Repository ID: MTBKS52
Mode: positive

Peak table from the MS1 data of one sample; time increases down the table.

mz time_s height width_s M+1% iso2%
427.088 109 1.5e1 4 - -
385.079 110 3.1e1 4 - -
130.967 110 2.7e1 22 - -
148.059 110 2.0e1 3 - -
143.960 110 1.1e1 3 - -
229.154 111 5.8e1 11 12 -
166.061 112 3.7e1 3 - -
594.165 112 1.1e1 5 - -
111.028 112 1.4e1 10 - -
539.131 112 1.3e1 5 - -
189.957 113 4.9e1 4 - -
119.049 113 4.5e1 4 - -
524.194 113 4.3e1 3 - -
205.115 113 2.1e1 4 - -
666.072 113 4.9e1 2 60 -
298.564 113 4.5e1 4 36 -
113.965 113 3.7e1 16 - -
485.122 113 3.1e1 3 - -
166.056 114 6.2e1 3 - -
269.159 114 5.2e1 3 - -
152.055 114 5.2e1 4 - -
219.134 114 2.3e1 4 - -
361.003 114 2.1e1 4 - -
259.038 114 2.5e1 6 - -
217.951 115 2.5e1 5 - -
449.218 115 1.1e1 3 - -
241.154 116 4.9e1 12 - -
142.050 116 4.7e1 3 - -
169.011 116 3.2e1 4 - -
189.122 116 2.6e1 3 - -
205.030 116 1.5e1 4 - -
307.582 117 2.1e1 2 - -
289.091 117 1.4e1 3 - -
260.159 118 3.0e1 8 - -
121.065 119 1.6e1 3 - -
247.122 119 1.8e1 4 - -
158.960 120 5.2e1 11 - -
141.960 120 4.8e1 9 - -
219.134 120 3.6e1 4 - -
186.960 120 2.0e1 9 - -
